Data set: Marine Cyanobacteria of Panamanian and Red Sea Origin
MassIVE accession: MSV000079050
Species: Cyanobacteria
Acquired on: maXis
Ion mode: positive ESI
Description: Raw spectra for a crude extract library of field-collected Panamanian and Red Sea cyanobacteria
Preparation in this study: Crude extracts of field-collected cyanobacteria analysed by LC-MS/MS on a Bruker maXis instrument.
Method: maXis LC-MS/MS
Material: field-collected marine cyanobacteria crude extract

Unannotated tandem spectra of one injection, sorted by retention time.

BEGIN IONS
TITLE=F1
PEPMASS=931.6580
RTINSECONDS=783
277.1062 124
305.1037 208
323.1138 272
326.1711 126
362.1640 132
372.1781 244
390.1943 134
391.1866 106
563.3646 105
661.4739 124
816.5394 127
868.6699 103
869.6268 244
871.6243 230
928.6272 256
928.6855 778
929.6415 791
931.6500 999
END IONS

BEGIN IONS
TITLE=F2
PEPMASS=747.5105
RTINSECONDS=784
182.0810 188
205.0847 369
233.0788 241
251.0899 999
256.1349 161
269.0984 298
274.1417 160
320.1492 470
554.4053 310
575.3535 200
576.3833 371
577.3826 220
666.5296 232
687.4776 196
688.5059 587
689.5121 262
744.5334 233
745.5325 322
END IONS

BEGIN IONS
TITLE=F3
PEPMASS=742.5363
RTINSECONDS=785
205.0875 184
233.0782 168
251.0927 339
391.2802 264
392.2719 157
445.2332 174
458.2497 195
518.2675 163
570.3797 228
575.4302 195
576.3865 258
576.4264 155
682.4940 279
698.4410 193
739.5634 235
740.5477 191
740.5930 178
742.5318 999
END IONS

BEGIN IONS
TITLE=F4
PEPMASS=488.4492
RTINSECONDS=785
474.4991 999
485.3658 775
486.3693 758
END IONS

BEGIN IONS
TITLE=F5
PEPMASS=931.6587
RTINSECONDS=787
259.0976 76
277.1087 66
287.0950 95
305.1016 206
306.1030 68
323.1125 563
324.1183 117
341.1266 60
362.1600 65
372.1817 93
390.1910 61
759.5005 65
871.6259 180
872.6348 109
928.6194 114
928.6836 421
929.6820 215
931.6487 999
END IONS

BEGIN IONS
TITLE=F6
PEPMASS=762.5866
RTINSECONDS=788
122.0944 227
146.1139 227
219.0998 206
219.1705 170
247.1000 170
247.1461 167
419.7157 188
427.3078 214
434.3004 180
493.3525 180
504.3238 198
651.3999 240
758.5466 999
758.7369 183
759.5609 681
760.5320 329
760.5765 222
760.6363 433
END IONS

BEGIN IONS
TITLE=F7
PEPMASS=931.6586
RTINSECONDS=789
259.0971 54
277.1042 83
278.1104 50
287.0915 95
295.1212 63
305.1014 130
306.1144 53
323.1131 370
324.1202 52
362.1585 76
820.5202 62
871.6229 101
872.6276 74
873.6384 60
928.6212 77
928.6808 235
929.6837 291
931.6473 999
END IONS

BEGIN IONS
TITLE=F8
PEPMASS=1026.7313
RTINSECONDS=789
217.1037 59
267.1754 81
293.1754 56
305.0962 54
326.1898 71
344.1764 55
372.1748 91
400.1831 102
418.1885 142
855.5739 53
914.6011 47
966.6906 65
967.7040 49
968.7159 101
968.8186 72
1024.7051 52
1026.7228 999
END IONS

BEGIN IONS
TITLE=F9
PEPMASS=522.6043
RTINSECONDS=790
189.1674 401
252.2733 299
262.2667 401
298.3469 408
364.3484 265
423.3611 428
425.3809 265
481.3190 537
482.3344 258
483.3653 265
489.4908 367
506.4883 999
520.2947 319
520.4072 272
520.4459 551
END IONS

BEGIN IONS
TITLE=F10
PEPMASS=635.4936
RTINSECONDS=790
146.1134 328
179.0678 294
186.1208 215
207.1149 249
225.0763 188
227.0797 268
255.1165 249
264.2765 188
295.1824 245
312.1477 275
353.2276 999
632.3794 222
632.4509 237
632.4922 264
632.5477 332
632.6013 196
633.4193 467
633.5580 245
END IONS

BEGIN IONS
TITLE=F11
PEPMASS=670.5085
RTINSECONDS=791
146.1192 74
163.1194 52
177.0875 66
189.1665 48
283.2658 85
312.2988 62
337.2334 57
343.2370 50
393.2171 49
409.2846 51
446.2467 158
447.2592 57
457.3194 50
497.3784 162
558.3704 276
559.3787 193
629.3698 126
670.4989 999
END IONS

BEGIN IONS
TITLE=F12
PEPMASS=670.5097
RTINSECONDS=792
128.1045 92
133.0954 113
163.1103 85
165.0931 74
177.0863 150
265.1695 128
283.2581 100
316.1180 92
334.1198 124
337.2427 79
428.2401 127
446.2489 585
447.2536 163
558.3747 999
559.3790 261
560.3848 142
654.6157 88
667.5529 95
END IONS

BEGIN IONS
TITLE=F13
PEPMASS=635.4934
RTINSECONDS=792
122.0993 61
128.1068 67
146.1172 56
207.0605 70
225.0691 52
264.2632 75
282.1302 81
353.2266 119
354.2294 48
366.3340 73
632.4348 113
632.6016 70
633.4160 62
633.4369 135
633.4543 96
633.5263 116
633.6050 90
635.4850 999
END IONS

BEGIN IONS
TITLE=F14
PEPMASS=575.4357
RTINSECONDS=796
221.0478 6
333.1731 7
351.1779 67
352.1822 12
353.1824 6
463.3034 109
464.3061 26
556.4985 8
572.5072 5
572.5799 6
573.4263 5
575.4290 999
END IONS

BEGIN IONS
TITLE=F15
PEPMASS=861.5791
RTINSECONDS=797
218.1115 124
265.1160 160
275.0885 135
293.1027 190
305.1059 174
311.1135 351
329.1205 125
333.0966 185
335.2177 222
351.1080 220
367.1763 174
692.4214 149
802.5577 177
803.5599 212
858.6032 336
858.7026 185
859.6183 266
861.5718 999
END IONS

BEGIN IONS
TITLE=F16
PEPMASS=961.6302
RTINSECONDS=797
303.1264 88
321.1364 117
331.1218 86
349.1268 285
367.1348 93
368.1436 85
405.1954 76
425.1885 81
575.4258 78
898.6287 157
899.6552 79
901.5975 188
902.6033 114
904.6183 81
958.6570 852
958.8552 91
959.6612 738
961.6197 999
END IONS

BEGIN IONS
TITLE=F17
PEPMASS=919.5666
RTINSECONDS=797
477.2661 185
503.2493 199
504.2465 78
531.2402 221
559.2308 126
560.2385 124
575.4150 80
591.2601 799
592.2630 335
593.2591 73
599.2662 74
659.2817 171
677.2912 116
833.5570 122
859.5164 76
901.5314 83
902.5475 83
919.5604 999
END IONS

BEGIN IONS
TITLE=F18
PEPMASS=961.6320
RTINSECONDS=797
257.1167 64
303.1213 77
322.1348 69
331.1226 160
333.1976 64
349.1287 196
350.1352 99
406.1855 104
423.1937 89
790.4941 85
898.6269 104
899.6497 117
901.5960 75
902.5969 69
957.6527 127
958.6586 900
959.6658 614
961.6226 999
END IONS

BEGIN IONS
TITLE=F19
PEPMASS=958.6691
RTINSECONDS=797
257.1125 76
285.1166 70
303.1197 105
321.1384 116
324.1628 82
331.1168 98
332.1183 100
342.1708 145
349.1290 256
350.1265 70
406.1879 83
423.1924 105
896.6182 84
898.6435 81
901.6097 128
902.5999 84
956.6470 353
958.6586 999
END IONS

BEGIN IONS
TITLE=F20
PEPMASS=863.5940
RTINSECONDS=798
146.1148 66
219.1006 69
242.0869 66
287.0929 71
291.0898 68
293.1000 149
305.1015 66
309.0925 105
311.1111 225
312.1131 67
351.1031 97
691.4372 70
801.5515 113
803.5598 69
804.5543 111
860.6078 82
861.5701 696
863.5861 999
END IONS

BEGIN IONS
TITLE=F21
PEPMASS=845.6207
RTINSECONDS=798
129.1267 49
146.1179 46
305.1580 58
328.1515 56
621.3570 66
701.4146 47
733.4807 91
734.5013 67
761.5850 68
783.5930 71
784.5884 56
786.5889 84
841.6552 47
842.5727 49
842.6545 101
842.8191 85
843.6052 255
845.6111 999
END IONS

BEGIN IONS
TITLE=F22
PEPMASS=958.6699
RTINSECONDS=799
285.1127 106
303.1216 134
321.1360 165
331.1187 173
342.1704 103
349.1315 508
350.1313 142
367.1422 183
404.1731 109
405.1942 74
406.1849 141
423.1960 98
898.6329 264
899.6381 85
901.6025 201
902.6118 103
956.6453 244
958.6613 999
END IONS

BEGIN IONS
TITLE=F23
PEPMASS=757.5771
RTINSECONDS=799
179.1081 43
217.1029 43
319.1203 55
320.1396 51
371.1031 67
431.2531 135
432.2417 54
477.3005 48
501.3694 52
515.3810 154
516.3805 104
543.3876 56
645.4346 86
646.4498 54
719.4614 53
753.5737 51
754.5912 48
757.5697 999
END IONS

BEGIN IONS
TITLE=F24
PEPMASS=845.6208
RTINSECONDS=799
235.0990 75
251.0845 93
279.0826 152
536.2744 55
542.3997 58
671.4468 92
733.4890 162
734.5070 69
761.6082 80
762.6074 54
783.5948 66
784.6098 53
785.5911 72
841.6429 79
842.5900 68
842.6443 198
843.6073 443
845.6127 999
END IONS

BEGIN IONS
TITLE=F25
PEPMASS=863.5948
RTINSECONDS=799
201.0945 85
245.0828 98
247.0982 103
265.1086 140
293.1022 136
295.1110 84
305.0960 108
309.1017 104
311.1144 393
333.0946 126
351.1115 163
407.1666 81
691.4354 95
692.4623 91
803.5726 147
860.6108 112
861.5716 957
863.5859 999
END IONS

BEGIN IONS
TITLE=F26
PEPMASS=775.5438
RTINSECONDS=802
203.0725 27
240.1393 23
301.7192 24
335.2269 32
405.2533 26
551.2868 24
552.2864 48
589.3452 34
663.4088 64
664.4020 59
665.4217 30
719.4847 30
731.4659 32
771.5704 42
772.7520 25
773.5486 78
773.5909 41
775.5363 999
END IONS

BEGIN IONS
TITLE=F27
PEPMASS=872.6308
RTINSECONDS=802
146.1164 71
277.1174 96
305.1036 82
323.1157 131
324.1220 77
379.1786 86
420.2022 133
593.2864 71
703.4329 82
704.4550 95
759.4897 92
760.5078 109
812.5986 109
813.6043 83
815.5698 79
816.5765 83
870.6115 411
872.6226 999
END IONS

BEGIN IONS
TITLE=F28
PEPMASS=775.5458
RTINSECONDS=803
146.1175 23
193.0891 25
267.0884 111
285.0942 73
551.2827 28
552.2886 39
589.3349 32
663.4089 141
664.4179 43
665.4260 46
666.4332 33
715.5060 29
717.5315 30
719.4678 24
773.4230 32
773.5807 39
773.6277 27
775.5402 999
END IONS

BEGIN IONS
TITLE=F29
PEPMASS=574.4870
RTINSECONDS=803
122.0989 40
180.0975 90
270.2788 49
333.1493 89
352.3339 43
474.4459 60
477.4229 45
531.4579 43
571.4106 76
571.4957 62
572.4279 72
572.4772 52
574.4796 999
END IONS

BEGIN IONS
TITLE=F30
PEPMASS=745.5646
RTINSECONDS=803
169.1057 66
237.2139 68
244.1342 68
285.1374 78
297.0594 88
318.2480 81
504.2933 80
521.3152 96
522.3057 72
554.7856 74
588.4515 66
633.4267 122
634.4304 184
709.3764 82
742.7164 60
743.5540 142
743.6123 68
745.5586 999
END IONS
